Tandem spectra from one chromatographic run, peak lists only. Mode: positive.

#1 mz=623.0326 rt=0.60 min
strong (>30%): 477.9896 540.0062 558.0162 623.0322
medium (5-30%): 125.9908 212.9155 245.9393 247.9379 248.9272 267.9413 269.9384 274.9332 287.9491 289.9438 290.9279 311.9534 329.9593 331.9561 351.9610 352.9495 393.9683 413.9738 415.9744 455.9876 457.9790 475.9916 478.9914 541.0101

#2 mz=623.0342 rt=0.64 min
strong (>30%): 477.9899 540.0054 558.0148 623.0298
medium (5-30%): 125.9907 245.9415 247.9362 248.9178 267.9406 269.9418 274.9340 285.9549 287.9487 289.9434 290.9308 291.9424 309.9539 329.9574 331.9516 351.9608 373.9651 393.9727 413.9758 415.9716 455.9860 457.9853 475.9928 541.0076

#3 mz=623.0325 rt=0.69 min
strong (>30%): 477.9905 540.0059 558.0159 623.0328
medium (5-30%): 125.9915 247.9343 267.9428 269.9395 274.9357 287.9505 289.9465 290.9306 309.9531 311.9529 329.9588 331.9565 349.9688 351.9606 352.9508 391.9744 393.9716 413.9787 415.9717 455.9882 457.9805 475.9944 478.9804 541.0112

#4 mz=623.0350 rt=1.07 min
strong (>30%): 477.9882 540.0031 558.0132 623.0300
medium (5-30%): 186.9632 204.9775 267.9442 269.9356 274.9344 287.9505 289.9440 290.9306 291.9395 292.9301 311.9514 329.9590 331.9543 333.9508 349.9667 351.9637 393.9701 413.9767 415.9702 455.9856 457.9774 475.9890 541.0062
weak (<5%): 478.9806

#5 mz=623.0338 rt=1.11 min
strong (>30%): 477.9888 540.0052 558.0182 623.0324
medium (5-30%): 125.9931 245.9400 247.9364 265.9476 267.9438 269.9435 274.9326 287.9500 289.9464 290.9260 291.9437 329.9595 331.9581 333.9547 351.9626 373.9635 393.9716 395.9708 413.9766 415.9700 455.9874 457.9809 475.9929 541.0098

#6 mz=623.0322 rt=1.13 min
strong (>30%): 477.9880 540.0038 623.0327
medium (5-30%): 245.9395 269.9383 274.9339 287.9507 289.9464 290.9290 292.9274 311.9522 329.9595 331.9552 333.9494 351.9608 353.9643 391.9734 393.9702 395.9676 413.9774 415.9737 455.9908 475.9944 541.0060 558.0157
weak (<5%): 373.9698 457.9895 559.0142

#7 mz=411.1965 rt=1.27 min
strong (>30%): 409.1805 411.2010
medium (5-30%): 143.0219 213.0759 261.0330 264.1230
weak (<5%): 300.1375

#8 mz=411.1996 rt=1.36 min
strong (>30%): 409.1821 411.1971
medium (5-30%): 129.1020 160.0382 179.9863 221.0490 309.0670 408.1947
weak (<5%): 136.0717 335.2526 377.0877

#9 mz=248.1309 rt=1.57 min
strong (>30%): 91.0542 93.0684 110.0978 121.0298 248.1275
medium (5-30%): 94.0713 122.0312 123.0473 124.1103 163.0362 164.9935 223.1057

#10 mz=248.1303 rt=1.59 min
strong (>30%): 91.0532 93.0690 121.0287 248.1291
medium (5-30%): 110.0968 122.0312
weak (<5%): 92.0602 94.0721 95.0657 111.1010 119.0732 123.0370 139.0395 144.9525 162.0365 163.0417 177.0566 179.0641 239.9663

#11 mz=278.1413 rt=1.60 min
strong (>30%): 151.0403 278.1425
medium (5-30%): 91.0519 93.0704 110.0946 120.0771 141.0647 152.0405
weak (<5%): 135.9633 145.0333 147.0446 218.1265 275.0904

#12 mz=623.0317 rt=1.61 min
strong (>30%): 475.9949 477.9905 540.0056 558.0162 623.0291
medium (5-30%): 125.9910 245.9403 247.9354 269.9417 274.9339 285.9504 287.9500 289.9468 290.9283 291.9423 292.9258 309.9565 331.9563 333.9509 351.9641 353.9575 373.9666 393.9715 413.9771 415.9724 455.9887 457.9839 541.0090

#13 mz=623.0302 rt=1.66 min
strong (>30%): 477.9897 540.0048 623.0317
medium (5-30%): 204.9759 245.9398 247.9363 267.9417 269.9417 274.9361 287.9493 289.9458 290.9301 311.9491 329.9635 331.9565 333.9496 351.9597 353.9565 393.9702 395.9706 413.9812 415.9720 455.9898 457.9827 475.9933 541.0082 558.0156
weak (<5%): 291.9458

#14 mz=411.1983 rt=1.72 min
strong (>30%): 409.1856 411.1977
medium (5-30%): 408.1951
weak (<5%): 91.0531 110.0882 161.0237 203.0495 229.1335 230.0672 231.1351 261.1438 265.1117 274.1204 278.1424 287.1331 301.0329 301.1450 304.1272 325.1267 333.1125 351.1929

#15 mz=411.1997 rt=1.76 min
strong (>30%): 409.1829 411.1970
medium (5-30%): 408.1895
weak (<5%): 121.0914 136.0805 195.0180 232.1410 235.0150 247.1161 295.1388 296.1758 325.1299 350.1836 351.1990 355.1199 393.1749 407.2029

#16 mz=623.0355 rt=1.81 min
strong (>30%): 477.9864 540.0058 558.0161 623.0300
medium (5-30%): 125.9937 245.9401 247.9343 254.9252 267.9450 269.9422 274.9335 287.9546 289.9449 290.9319 291.9409 292.9290 309.9551 311.9512 329.9651 331.9569 349.9642 351.9604 393.9727 413.9770 415.9716 455.9843 475.9947 541.0074

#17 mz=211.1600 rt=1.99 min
strong (>30%): 93.0694 124.1126
medium (5-30%): 91.0527 94.0711 95.0817 125.1166 154.0728 211.1596
weak (<5%): 92.0560 96.0820 108.0875 109.0869 138.1312

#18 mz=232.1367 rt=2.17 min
strong (>30%): 91.0532 105.0334 232.1346
medium (5-30%): 93.0700 110.1006
weak (<5%): 106.0425 124.1143

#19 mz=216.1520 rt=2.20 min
strong (>30%): 91.0533 93.0691 124.1133 140.1097
medium (5-30%): 94.0719 95.0758 96.0845 97.0650 98.0964 105.0696 107.0853 109.1013 110.0962 117.0728 125.1149 135.0795 142.1253 216.1548
weak (<5%): 92.0605 111.1035 126.0926 136.0938 141.1073 152.0837 167.0078

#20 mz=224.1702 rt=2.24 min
strong (>30%): 91.0545 93.0697 124.1140
medium (5-30%): 95.0816 125.1163 140.1082
weak (<5%): 92.0572 94.0708 96.0798 98.0959 109.0957 137.0963 141.1088

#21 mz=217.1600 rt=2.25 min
strong (>30%): 91.0529 93.0705 124.1133
medium (5-30%): 96.0954 98.0963 108.0803 110.0924 113.9652 140.0989
weak (<5%): 111.0832

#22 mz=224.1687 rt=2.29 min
strong (>30%): 93.0692 124.1123
medium (5-30%): 91.0532 96.0799 108.0817 125.1159 140.1070 224.1679
weak (<5%): 92.0538 94.0707 95.0778 109.0943 137.0955 142.1237

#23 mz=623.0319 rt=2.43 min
strong (>30%): 317.0695 477.9893 540.0052 558.0148 623.0293
medium (5-30%): 125.9904 245.9383 247.9393 267.9460 269.9453 285.9519 287.9501 289.9442 290.9306 311.9540 329.9597 331.9580 349.9704 351.9621 373.9646 393.9737 413.9761 415.9716 455.9858 457.9830 475.9924 478.9852 541.0107

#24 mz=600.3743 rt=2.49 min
strong (>30%): 113.0609 600.3746
medium (5-30%): 104.1051 114.0645 141.0621 299.1936 303.0803 343.2220 361.2378 422.3207 598.3613
weak (<5%): 119.0934 124.1141 130.1037 158.0424 164.0715 183.1021 245.1587 253.1985 268.0717 269.1858 281.1959 301.0644 344.2238 345.2369 405.1452 435.1876 452.1588

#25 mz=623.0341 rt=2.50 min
strong (>30%): 475.9935 477.9898 540.0065 558.0178 623.0325
medium (5-30%): 125.9913 204.9787 245.9411 247.9345 248.9204 267.9461 269.9373 274.9342 287.9476 288.9375 289.9446 290.9314 291.9413 329.9631 331.9565 351.9635 353.9568 393.9717 413.9783 415.9719 455.9890 457.9837 541.0081

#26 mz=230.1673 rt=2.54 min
strong (>30%): 91.0554 93.0697 124.1130
medium (5-30%): 94.0662 110.0973 125.1115 126.0773 135.1199 140.1098 230.1684

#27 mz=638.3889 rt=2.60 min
strong (>30%): 124.1129 142.1234 458.3251 638.3853
medium (5-30%): 93.0698 96.0793 125.1156 238.1454 440.3164 459.3285 460.3434 461.3456 468.2613 476.3343 477.3366 636.3069
weak (<5%): 91.0533 95.0854 110.0976 140.1089 143.1262 239.1542 250.0641 268.0845 315.1200 324.2178 462.3499 469.2588

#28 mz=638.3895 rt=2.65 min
strong (>30%): 124.1133 142.1243 458.3261 460.3404 638.3885
medium (5-30%): 96.0805 125.1178 238.1470 239.1507 268.0865 440.3071 459.3285 461.3425 476.3363 477.3392 636.3703
weak (<5%): 91.0548 93.0689 105.0679 108.0885 119.0886 124.0377 299.2011 390.2702 391.2671 422.2970 441.3240 462.3393

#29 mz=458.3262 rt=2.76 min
strong (>30%): 458.3265
medium (5-30%): 124.1118 142.1234 266.1778 268.1913
weak (<5%): 119.0864 125.1191 133.0903 135.1077 238.1491 239.1493 267.1816 299.2560 305.1458 312.1706 325.3290 387.1955

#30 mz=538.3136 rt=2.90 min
strong (>30%): 357.2018 359.2199 377.2344 535.2477 536.2868
medium (5-30%): 93.0686 111.0481 145.0982 169.1066 176.1161 187.1481 211.1390 219.1387 267.2065 281.1956 285.2168 289.0573 299.2003 303.2316 309.2333 358.2083 360.2207 361.2372 375.2090 378.2293 427.2470 445.2508 535.9545

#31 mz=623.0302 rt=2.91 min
strong (>30%): 477.9877 540.0035 623.0312
medium (5-30%): 204.9753 267.9432 269.9407 274.9332 287.9484 289.0559 289.9439 290.9288 311.9441 329.9628 331.9543 351.9602 353.9592 393.9723 413.9810 415.9718 416.9618 455.9884 457.9842 475.9940 478.9868 541.0076 558.0158
weak (<5%): 125.9936 245.9395

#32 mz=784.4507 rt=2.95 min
strong (>30%): 124.1125 142.1235 442.3296 444.3445 784.4453
medium (5-30%): 96.0801 125.1172 238.1454 239.1536 374.2679 424.3184 443.3338 445.3463 460.3414 461.3451
weak (<5%): 91.0511 93.0699 95.0886 107.0832 109.0304 140.1079 143.1220 145.0419 240.1476 375.2742 622.3902

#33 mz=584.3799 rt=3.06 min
strong (>30%): 113.0582 345.2426 584.3785
medium (5-30%): 121.0998 139.1178 141.0568 145.1025 187.1527 189.1655 271.0576 277.1799 287.0679 346.2441 347.2509 373.1574 438.2327 525.2923 560.6809
weak (<5%): 107.0852 131.0684

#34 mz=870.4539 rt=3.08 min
strong (>30%): 124.1126 442.3296
medium (5-30%): 96.0799 142.1234 238.1469 239.1508 374.2707 443.3326 444.3440 460.3409 461.3409 870.4424
weak (<5%): 93.0697 125.1167 140.1106 424.3197 445.3498

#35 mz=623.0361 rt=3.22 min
strong (>30%): 477.9914 540.0065 623.0333
medium (5-30%): 245.9414 246.9242 247.9404 269.9382 274.9346 287.9505 289.9476 290.9307 291.9426 311.9536 329.9677 331.9560 333.9503 351.9650 373.9670 391.9823 393.9713 413.9767 415.9733 455.9899 457.9876 475.9930 478.9878 541.0078 558.0175

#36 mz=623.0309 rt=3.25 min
strong (>30%): 477.9890 540.0067 623.0304
medium (5-30%): 125.9932 204.9751 248.9203 267.9438 269.9458 274.9367 287.9518 289.9471 291.9422 309.9531 311.9510 329.9632 331.9557 333.9528 349.9687 351.9598 373.9678 393.9738 395.9672 413.9792 415.9729 455.9901 475.9921 541.0048 558.0165

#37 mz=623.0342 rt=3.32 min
strong (>30%): 477.9893 540.0041 623.0314
medium (5-30%): 245.9399 247.9346 267.9457 269.9420 274.9389 287.9469 288.9410 289.9480 290.9291 311.9515 329.9589 331.9539 349.9626 351.9600 353.9587 373.9697 393.9702 395.9701 413.9754 415.9711 455.9875 457.9842 475.9938 541.0052 558.0184

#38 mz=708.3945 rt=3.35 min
strong (>30%): 124.1130 142.1226 442.3331 443.3315 444.3479 708.3962
medium (5-30%): 91.0523 93.0712 95.0809 96.0825 125.1136 127.0376 137.0950 140.1026 143.1219 205.0575 206.0446 238.1441 239.1514 240.1457 363.0862 365.0999 374.2832 445.3523 460.3377 535.7977 664.3962 665.4226

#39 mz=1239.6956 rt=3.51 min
strong (>30%): 111.0457 177.0554 253.1913 281.1893 297.1898 299.2018 305.1003 317.2113 427.2436 445.2585 463.2604
medium (5-30%): 95.0816 131.0870 133.1003 145.0998 159.1124 185.1330 187.1476 223.1425 225.1565 269.1946 271.2104 282.1908 300.2029 391.2288 409.2336 446.2592 573.3110

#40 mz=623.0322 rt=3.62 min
strong (>30%): 477.9897 540.0045 558.0161 623.0298
medium (5-30%): 125.9913 186.9642 204.9765 245.9403 267.9429 269.9417 274.9350 287.9503 289.9457 290.9314 309.9506 311.9483 329.9603 331.9556 351.9590 353.9559 393.9683 395.9644 413.9787 415.9727 455.9874 457.9875 475.9913 541.0101

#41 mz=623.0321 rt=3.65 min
strong (>30%): 477.9865 540.0049 558.0154 623.0304
medium (5-30%): 125.9936 245.9382 247.9382 254.9309 267.9424 269.9415 274.9332 287.9538 288.9356 289.9448 290.9289 311.9531 331.9561 349.9682 351.9644 353.9591 373.9674 393.9720 395.9662 413.9774 415.9740 455.9855 475.9948 541.0070

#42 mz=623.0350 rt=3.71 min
strong (>30%): 477.9870 540.0060 558.0139 623.0316
medium (5-30%): 206.9711 245.9407 247.9366 269.9383 274.9312 287.9494 289.9469 290.9324 291.9373 311.9520 329.9636 331.9575 333.9523 351.9636 353.9592 373.9653 393.9734 413.9773 415.9719 455.9897 457.9858 475.9916 478.9881 541.0093

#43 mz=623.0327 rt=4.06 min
strong (>30%): 477.9916 540.0051 558.0153 623.0302
medium (5-30%): 125.9904 245.9407 246.9240 247.9346 269.9408 274.9323 287.9499 289.9471 290.9318 291.9386 292.9256 311.9510 329.9628 331.9555 351.9600 353.9578 391.9728 393.9696 413.9761 415.9685 455.9877 457.9790 475.9927 541.0040

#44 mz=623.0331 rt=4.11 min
strong (>30%): 477.9890 540.0057 623.0327
medium (5-30%): 245.9374 247.9321 248.9180 267.9450 269.9411 274.9362 287.9535 289.9480 290.9275 291.9412 309.9506 331.9553 351.9694 353.9561 373.9646 391.9814 393.9720 413.9773 415.9720 455.9848 475.9926 541.0149 558.0150
weak (<5%): 333.9543 395.9629

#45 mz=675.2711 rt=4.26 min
strong (>30%): 675.2682
medium (5-30%): 556.1971 644.2471 645.2449 657.2606 660.2400 661.2450 662.2425
weak (<5%): 134.1039 445.1888 467.1641 486.1813 497.1752 513.1946 514.2010 515.1987 555.1918 557.1920 558.1807 573.2075 585.2458 601.2276 602.2218 617.2325 643.2427 646.2407 658.2596 659.2482

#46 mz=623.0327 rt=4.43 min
strong (>30%): 477.9882 540.0049 558.0175 623.0323
medium (5-30%): 204.9760 245.9441 247.9355 267.9448 269.9453 274.9322 287.9456 289.9461 290.9268 291.9435 331.9533 333.9464 349.9615 351.9680 353.9535 393.9700 413.9778 415.9772 455.9854 457.9839 475.9919 478.9733 541.0078
weak (<5%): 309.9562

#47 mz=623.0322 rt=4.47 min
strong (>30%): 540.0054 623.0307
medium (5-30%): 125.9921 204.9734 245.9375 247.9353 248.9177 269.9404 274.9402 287.9451 289.9532 290.9302 291.9407 309.9568 329.9580 331.9534 351.9655 353.9582 393.9691 395.9658 413.9772 415.9724 455.9871 457.9833 475.9887 477.9883 541.0056 558.0125

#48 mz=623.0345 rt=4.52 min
strong (>30%): 477.9900 540.0044 558.0143 623.0326
medium (5-30%): 204.9773 245.9374 246.9259 247.9352 250.9131 267.9476 269.9411 287.9499 289.9431 290.9304 291.9411 309.9544 311.9479 331.9543 333.9529 351.9670 393.9706 395.9666 413.9783 415.9678 455.9889 475.9960 478.9856 541.0074

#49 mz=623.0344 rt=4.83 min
strong (>30%): 477.9898 540.0038 558.0154 623.0338
medium (5-30%): 125.9905 204.9770 247.9334 267.9459 269.9444 274.9319 287.9484 289.9463 290.9300 291.9422 311.9524 329.9557 331.9559 349.9648 351.9616 352.9434 353.9566 393.9718 413.9813 415.9754 455.9871 457.9825 475.9912 541.0129

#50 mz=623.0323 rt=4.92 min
strong (>30%): 393.9707 477.9889 540.0037 558.0157 623.0306
medium (5-30%): 125.9914 243.9432 245.9395 247.9362 267.9402 269.9452 274.9352 287.9505 289.9434 290.9275 291.9445 331.9544 333.9495 349.9636 351.9611 352.9460 413.9801 415.9708 455.9890 457.9841 475.9964 541.0081 559.0187

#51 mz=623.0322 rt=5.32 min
strong (>30%): 393.9695 475.9925 477.9930 540.0065 623.0312
medium (5-30%): 245.9421 269.9412 274.9337 287.9533 289.9494 290.9321 291.9398 292.9301 309.9557 311.9508 329.9641 331.9563 333.9488 349.9676 351.9634 352.9427 353.9585 395.9731 413.9752 415.9778 455.9886 541.0113 558.0201

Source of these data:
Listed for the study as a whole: Solanum lycopersicum, Capsicum annuum, Solanum umbelliferum
Acquired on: micrOTOF-Q II
Preparation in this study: Tissue extracted in 2:2:1 ethyl acetate:methanol:water with bead beating, dried, resuspended in 9:1 methanol:water; Agilent 1290 UHPLC, C18 Kinetex column, Bruker QTOF ESI positive, DDA.
Sample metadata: extract: ethyl acetate:methanol:water 2:2:1; material: leaf
Study: 3D Nightshades MTQ
Accession: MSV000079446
